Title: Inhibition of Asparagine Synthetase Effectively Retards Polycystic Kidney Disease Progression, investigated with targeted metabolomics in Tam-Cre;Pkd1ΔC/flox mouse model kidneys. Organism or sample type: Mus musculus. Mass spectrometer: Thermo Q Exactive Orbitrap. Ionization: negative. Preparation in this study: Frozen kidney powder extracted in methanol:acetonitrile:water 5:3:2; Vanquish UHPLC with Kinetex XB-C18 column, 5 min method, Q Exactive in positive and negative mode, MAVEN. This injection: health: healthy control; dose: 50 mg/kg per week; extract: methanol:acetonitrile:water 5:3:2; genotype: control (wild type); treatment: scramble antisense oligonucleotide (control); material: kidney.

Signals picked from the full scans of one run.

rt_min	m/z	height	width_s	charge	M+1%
1.05	117.929	1.6e5	24	-	-
1.05	113.036	1.6e5	10	-	-
1.05	174.955	1.6e5	5	1	6
1.05	84.009	6.3e4	24	-	-
1.05	176.970	7.9e4	21	-	-
1.05	134.047	7.5e4	8	-	-
1.06	92.025	1.0e5	33	-	-
1.06	80.917	4.1e5	4	-	-
1.06	115.051	2.6e5	5	-	-
1.06	109.041	1.4e5	2	-	-
1.06	91.030	6.6e4	35	-	-
1.06	112.986	1.4e5	1	-	-
1.07	74.025	2.9e5	3	-	-
1.07	106.041	1.3e5	1	-	-
1.07	164.072	1.7e5	3	-	-
1.07	383.114	1.3e5	3	1	15
1.08	177.968	2.0e5	2	-	-
1.08	99.020	1.3e5	8	-	-
1.08	95.025	1.0e5	18	-	-
1.08	107.025	6.2e4	10	-	-
1.08	98.025	3.0e5	6	-	-
1.08	86.025	1.8e5	7	-	-
1.09	72.009	1.7e5	13	-	-
1.09	78.919	4.0e5	11	-	-
1.09	220.960	2.1e5	61	-	-
1.09	132.923	6.8e4	15	-	-
1.09	160.044	6.6e4	8	-	-
1.10	112.986	1.5e5	3	-	-
1.10	120.032	1.4e5	11	1	5
1.10	236.971	3.4e5	62	1	8
1.10	177.968	2.0e5	2	-	-
1.10	85.004	1.2e5	2	-	-
1.11	126.965	5.1e5	4	-	-
1.11	75.009	3.1e5	3	-	-
1.11	134.047	7.6e4	11	-	-
1.11	74.025	2.9e5	3	-	-
1.12	89.024	2.4e5	2	-	-
1.12	177.968	2.1e5	1	-	-
1.14	80.917	4.2e5	4	-	-
1.14	127.001	3.3e5	3	-	-
1.14	115.051	2.8e5	5	-	-
1.14	174.955	1.4e5	1	-	-
1.14	126.965	5.0e5	2	-	-
1.14	86.025	1.9e5	5	-	-
1.15	75.009	3.8e5	4	-	-
1.15	164.072	3.3e5	14	1	11
1.15	106.041	1.3e5	3	-	-
1.15	65.015	1.2e5	56	-	-
1.15	68.014	3.1e5	8	-	-
1.15	94.981	1.1e5	15	-	-
1.16	98.025	3.1e5	3	-	-
1.16	174.955	1.4e5	4	-	-
1.17	74.025	3.1e5	2	-	-
1.17	89.024	2.4e5	2	-	-
1.17	113.036	1.6e5	2	-	-
1.18	97.041	1.9e5	2	-	-
1.18	106.041	1.1e5	27	-	-
1.19	95.025	9.7e4	8	-	-
1.19	97.041	1.8e5	1	-	-
1.20	176.970	7.4e4	39	-	-
1.20	126.965	5.0e5	4	-	-
1.20	115.051	3.1e5	6	-	-
1.20	72.009	1.7e5	7	-	-
1.20	99.020	1.4e5	7	-	-
1.20	120.032	1.2e5	2	-	-
1.21	80.917	4.2e5	2	-	-
1.21	97.041	1.9e5	2	-	-
1.22	177.968	2.0e5	6	-	-
1.22	151.040	1.4e5	4	-	-
1.23	80.917	4.1e5	5	-	-
1.24	98.025	3.0e5	2	-	-
1.24	113.036	1.5e5	5	-	-
1.24	109.041	1.3e5	2	-	-
1.24	97.041	1.7e5	2	-	-
1.25	115.040	9.3e4	7	-	-
1.26	141.017	5.2e5	4	-	-
1.26	98.025	3.2e5	2	-	-
1.26	85.004	1.5e5	36	-	-
1.26	99.020	1.4e5	3	-	-
1.26	68.014	2.8e5	4	-	-
1.28	151.040	1.3e5	4	-	-
1.28	126.965	5.0e5	2	-	-
1.28	99.020	1.5e5	3	-	-
1.28	121.030	9.5e4	9	-	-
1.29	74.025	3.2e5	24	-	-
1.29	86.025	1.8e5	4	-	-
1.29	115.051	3.1e5	3	-	-
1.29	69.009	1.3e5	11	-	-
1.30	97.041	1.8e5	1	-	-
1.30	109.041	1.4e5	5	-	-
1.30	115.051	3.0e5	2	-	-
1.30	120.032	1.2e5	2	-	-
1.31	86.025	1.8e5	3	-	-
1.32	116.035	9.7e4	56	-	-
1.32	126.965	4.8e5	2	-	-
1.32	113.036	1.7e5	8	-	-
1.32	120.032	1.2e5	4	-	-
1.32	121.030	9.2e4	3	-	-
1.32	103.004	7.6e4	16	-	-
1.33	174.955	1.3e5	2	-	-
1.33	132.923	8.4e4	35	-	-
1.33	134.895	2.5e5	32	-	-
1.33	72.009	1.7e5	4	-	-
1.34	115.040	8.8e4	2	-	-
1.34	98.025	2.9e5	2	-	-
1.37	99.020	1.5e5	33	-	-
1.37	109.041	1.3e5	2	-	-
1.38	115.051	3.1e5	14	-	-
1.38	121.030	9.3e4	1	-	-
1.39	174.955	1.3e5	17	-	-
1.40	151.040	1.4e5	2	-	-
1.40	201.026	1.2e5	15	-	-
1.40	72.009	1.7e5	5	1	5
1.40	93.021	9.3e4	6	-	-
1.40	187.010	9.0e4	13	-	-
1.40	117.019	7.8e4	50	-	-
1.41	75.009	4.1e5	15	1	3
1.41	98.025	3.4e5	6	-	-
1.41	97.041	1.8e5	11	-	-
1.41	72.993	9.6e4	50	-	-
1.42	68.014	3.0e5	12	-	-
1.42	86.025	1.8e5	19	-	-
1.42	117.929	1.6e5	2	-	-
1.42	120.032	1.2e5	6	-	-
1.42	109.041	1.2e5	3	-	-
1.42	101.024	1.1e5	2	-	-
1.42	121.030	8.9e4	2	-	-
1.43	69.009	1.3e5	28	-	-
1.43	92.025	8.7e4	22	-	-
1.43	75.009	3.5e5	5	-	-
1.43	113.036	1.6e5	3	-	-
1.43	95.025	8.5e4	23	-	-
1.44	78.919	4.0e5	2	-	-
1.44	72.009	1.7e5	1	-	-
1.45	117.929	1.5e5	2	-	-
1.45	151.040	1.4e5	3	-	-
1.45	101.024	1.1e5	4	-	-
1.47	93.021	1.0e5	17	-	-
1.47	113.036	1.6e5	2	-	-
1.47	117.929	1.5e5	1	-	-
1.47	147.959	1.1e5	7	-	-
1.50	151.040	1.4e5	2	-	-
1.51	80.917	4.3e5	18	-	-
1.51	117.929	1.6e5	4	-	-
1.51	120.032	1.2e5	3	1	5
1.52	101.024	1.2e5	2	-	-
1.52	194.906	3.0e5	9	-	-
1.52	113.036	1.6e5	4	-	-
1.52	121.030	1.0e5	6	-	-
1.52	78.919	4.0e5	2	-	-
1.53	115.040	9.9e4	12	-	-
1.54	72.009	1.8e5	5	-	-
1.54	103.004	8.2e4	16	-	-
1.54	97.041	1.8e5	1	-	-
1.55	121.030	9.2e4	2	-	-
1.55	147.959	9.8e4	5	-	-
1.56	234.976	6.3e5	7	-	-
1.56	194.906	3.0e5	4	-	-
1.56	97.041	1.7e5	2	-	-
1.56	121.030	1.0e5	3	-	-
1.57	72.009	1.7e5	2	-	-
1.57	113.036	1.6e5	2	-	-
1.57	117.929	1.5e5	2	-	-
1.57	75.009	3.6e5	13	-	-
1.57	151.040	1.4e5	4	-	-
1.57	120.032	1.2e5	2	1	6
1.57	114.020	7.1e4	65	-	-
1.59	98.025	3.0e5	2	-	-
1.59	194.906	2.7e5	1	-	-
1.59	68.014	2.6e5	2	-	-
1.59	97.041	1.7e5	2	-	-
1.59	151.040	1.4e5	2	-	-
1.60	172.991	1.1e5	3	1	14
1.61	80.917	4.1e5	3	-	-
1.61	72.009	1.7e5	2	-	-
1.61	101.024	1.1e5	5	-	-
1.61	326.111	1.1e5	9	-	-
1.62	97.041	1.6e5	1	-	-
1.62	68.014	2.4e5	1	-	-
1.62	312.095	1.1e5	8	1	15
1.62	172.991	7.9e4	2	-	-
1.63	194.906	2.6e5	2	-	-
1.64	113.036	1.5e5	5	-	-
1.64	151.040	1.4e5	2	-	-
1.64	68.014	2.3e5	1	-	-
1.64	97.041	1.7e5	2	-	-
1.65	78.919	4.1e5	2	-	-
1.65	72.009	1.7e5	1	-	-
1.65	121.030	9.4e4	1	-	-
1.65	103.004	7.1e4	5	-	-
1.66	113.036	1.5e5	1	-	-
1.66	109.041	1.0e5	1	-	-
1.66	68.014	2.5e5	2	-	-
1.68	115.051	2.8e5	1	-	-
1.68	72.009	1.7e5	13	-	-
1.68	113.036	1.6e5	12	-	-
1.69	78.919	4.1e5	3	-	-
1.70	151.040	1.4e5	3	-	-
1.70	98.025	2.9e5	5	-	-
1.70	115.051	2.8e5	2	-	-
1.70	160.936	1.2e5	7	-	-
1.70	103.015	6.4e4	46	-	-
1.71	68.014	2.6e5	2	-	-
1.71	97.041	1.9e5	3	-	-
1.71	109.041	1.3e5	3	-	-
1.71	101.024	1.1e5	5	-	-
1.71	172.994	6.5e4	8	-	-
1.72	86.025	1.7e5	10	-	-
1.72	784.150	2.7e5	1	-	-
1.72	391.571	2.6e5	1	2	31
1.72	68.014	2.4e5	2	-	-
1.72	661.613	1.9e5	1	2	49
1.72	95.025	9.3e4	12	-	-
1.73	126.965	5.2e5	24	-	-
1.73	201.026	2.0e5	19	-	-
1.73	121.030	1.2e5	5	-	-
1.73	221.958	2.1e5	60	-	-
1.74	456.796	6.6e5	2	1	10
1.74	115.051	2.8e5	14	-	-
1.74	376.870	2.6e5	1	1	8
1.74	454.798	2.2e5	2	-	-
1.74	460.792	2.2e5	1	1	8
1.74	374.872	1.4e5	2	-	-
1.74	452.592	1.3e5	1	-	-
1.74	432.085	5.4e5	1	2	30
1.74	206.944	7.1e4	16	-	-
1.75	404.193	4.6e5	1	1	17
1.75	97.041	1.8e5	10	-	-
1.75	459.600	1.5e5	1	2	48
1.75	421.183	1.2e5	1	-	-
1.75	274.112	1.0e5	1	-	-
1.75	199.997	4.2e5	1	-	-
1.75	98.025	2.3e5	8	-	-
1.75	201.025	1.9e5	3	-	-
1.75	109.041	1.7e5	5	-	-
1.75	431.587	9.7e4	1	-	-
1.75	201.113	8.3e4	2	-	-
1.75	91.030	7.1e4	8	-	-
1.75	207.942	6.2e4	26	-	-
1.75	214.108	6.1e4	2	-	-
1.76	174.059	4.5e5	1	1	9
1.76	74.025	3.3e5	19	-	-
1.76	271.070	8.7e4	1	-	-
1.76	228.124	7.0e4	1	-	-
1.76	217.003	2.9e5	13	-	-
1.76	177.968	2.1e5	35	-	-
1.76	392.101	1.7e5	2	-	-
1.76	174.955	1.4e5	11	-	-
1.76	188.972	9.6e4	11	-	-
1.76	416.193	6.5e4	1	-	-
1.77	235.974	6.3e5	62	-	-
1.77	248.079	2.2e5	1	-	-
1.77	294.084	1.6e5	1	-	-
1.77	231.081	1.1e5	1	-	-
1.77	308.100	1.0e5	1	-	-
1.77	238.913	9.7e4	4	-	-
1.77	160.939	7.1e4	12	-	-
1.77	106.041	3.5e5	5	-	-
1.77	243.171	1.4e5	1	-	-
1.77	222.956	8.4e4	60	-	-
1.77	124.052	7.7e4	8	-	-
1.77	82.030	6.6e4	56	-	-
1.77	176.950	6.2e4	18	-	-
1.78	417.119	4.0e5	1	1	23
1.78	261.134	2.5e5	1	-	-
1.78	179.065	1.0e5	2	-	-
1.78	186.059	7.3e4	1	-	-
1.78	218.086	1.6e5	1	-	-
1.78	157.087	1.6e5	11	-	-
1.78	186.114	1.2e5	1	-	-
1.78	467.616	8.1e4	1	-	-
1.78	171.048	7.6e4	2	-	-
1.78	214.108	6.2e4	1	-	-
1.78	360.239	6.1e4	1	-	-
1.79	187.007	5.0e5	1	-	-
1.79	207.012	2.1e5	1	-	-
1.79	188.075	1.9e5	1	-	-
1.79	357.141	1.9e5	2	-	-
1.79	168.989	6.4e5	1	-	-
1.79	371.157	4.5e5	1	1	16
1.79	212.979	3.8e5	1	-	-
1.79	277.156	1.7e5	1	-	-
1.79	186.073	1.5e5	2	-	-
1.79	183.005	1.5e5	1	-	-
1.79	320.150	1.3e5	1	-	-
1.79	262.112	1.1e5	1	-	-
1.79	340.118	8.8e4	1	-	-
1.79	273.171	6.4e4	2	-	-
1.79	231.124	6.1e4	2	-	-
1.79	296.082	5.5e5	1	1	15
1.79	424.928	4.7e5	1	-	-
1.79	215.129	4.2e5	1	1	12
1.79	410.912	4.1e5	1	-	-
1.79	597.705	3.3e5	1	2	54
1.79	134.047	3.1e5	1	-	-
1.79	385.172	3.1e5	2	-	-
1.79	362.719	2.8e5	1	-	-
1.79	198.114	2.7e5	1	-	-
1.79	426.926	2.6e5	1	-	-
1.79	251.969	2.2e5	1	-	-
1.79	408.914	2.2e5	1	-	-
1.79	287.150	2.1e5	1	-	-
1.79	422.930	2.0e5	1	-	-
1.79	159.103	1.9e5	1	-	-
1.79	412.910	1.7e5	1	-	-
1.79	242.140	1.7e5	1	-	-
1.79	427.902	1.6e5	1	-	-
1.79	270.117	1.5e5	1	-	-
1.79	193.080	1.5e5	2	-	-
1.79	277.123	1.4e5	1	-	-
1.79	100.934	1.4e5	9	-	-
1.79	400.883	1.4e5	1	-	-
1.79	252.967	1.4e5	1	-	-
1.79	158.119	1.1e5	1	-	-
1.79	596.697	9.7e4	1	-	-
1.79	337.039	8.8e4	2	-	-
1.79	332.059	8.7e4	1	-	-
1.79	403.197	8.5e4	2	-	-
1.79	260.096	8.1e4	1	-	-
1.79	402.881	7.7e4	1	-	-
1.79	458.611	7.6e4	1	-	-
1.79	425.904	7.3e4	1	-	-
1.79	480.624	7.2e4	1	-	-
1.79	313.100	7.0e4	1	-	-
1.79	224.919	6.5e4	1	-	-
1.80	459.618	4.5e5	1	2	31
1.80	200.129	3.2e5	1	-	-
1.80	207.105	1.6e5	2	-	-
1.80	399.188	1.5e5	2	-	-
1.80	493.631	1.3e5	2	2	53
1.80	349.002	1.2e5	1	-	-
1.80	165.056	1.0e5	2	-	-
1.80	275.150	8.3e4	2	-	-
1.80	232.101	7.8e4	1	-	-
1.80	87.045	7.4e4	29	-	-
1.80	214.145	4.4e5	1	-	-
1.80	589.707	3.8e5	1	2	67
1.80	588.699	3.8e5	1	2	48
1.80	381.124	3.8e5	1	1	16
1.80	234.064	2.4e5	1	-	-
1.80	587.691	1.9e5	1	-	-
1.80	227.129	1.4e5	4	-	-
1.80	472.626	1.3e5	1	-	-
1.80	494.639	1.3e5	2	2	33
1.80	500.639	1.3e5	1	-	-
1.80	377.070	1.2e5	1	-	-
1.80	495.647	1.1e5	1	-	-
1.80	415.197	1.0e5	2	-	-
1.80	213.113	9.2e4	4	-	-
1.80	283.155	9.0e4	2	-	-
1.80	239.129	7.3e4	2	-	-
1.81	485.634	4.5e5	1	2	43
1.81	202.091	3.9e5	1	-	-
1.81	236.096	3.4e5	1	-	-
1.81	473.634	2.5e5	1	2	42
1.81	417.213	2.1e5	2	-	-
1.81	257.139	1.3e5	3	-	-
1.81	256.101	1.3e5	1	-	-
1.81	507.647	1.2e5	1	-	-
1.81	269.139	1.0e5	3	-	-
1.81	276.128	1.0e5	2	-	-
1.81	193.090	8.7e4	2	-	-
1.81	297.147	8.0e4	1	-	-
1.81	343.176	6.9e4	14	-	-
1.81	313.177	6.6e4	1	-	-
1.81	211.098	6.5e4	3	-	-
1.81	344.082	6.1e4	1	-	-
1.81	486.642	5.5e5	2	2	36
1.81	89.024	3.0e5	39	-	-
1.81	246.117	2.5e5	1	-	-
1.81	247.072	2.1e5	1	2	26
1.81	242.070	1.8e5	1	-	-
1.81	483.152	1.6e5	1	-	-
1.81	508.655	1.4e5	1	-	-
1.81	226.145	1.4e5	2	-	-
1.81	258.117	1.4e5	1	-	-
1.81	290.143	1.3e5	1	-	-
1.81	193.087	1.1e5	1	-	-
1.81	283.166	1.0e5	1	-	-
1.81	498.642	8.5e4	1	-	-
1.81	299.161	6.5e4	2	-	-
1.82	499.650	2.8e5	1	2	44
1.82	329.191	2.7e5	1	-	-
1.82	245.139	2.2e5	2	-	-
1.82	149.061	2.1e5	3	-	-
1.82	281.143	2.0e5	1	-	-
1.82	519.149	1.9e5	1	-	-
1.82	521.663	1.5e5	1	2	35
1.82	288.127	1.3e5	1	-	-
1.82	273.134	7.6e4	10	-	-
1.82	269.151	7.4e4	1	-	-
1.82	285.171	6.3e4	7	-	-
1.82	80.917	6.3e5	12	-	-
1.82	78.919	5.9e5	8	-	-
1.82	487.649	5.2e5	1	2	44
1.82	301.166	4.3e5	1	1	20
1.82	115.076	3.3e5	2	-	-
1.82	173.118	3.0e5	3	-	-
1.82	270.171	2.2e5	1	-	-
1.82	509.663	1.9e5	1	-	-
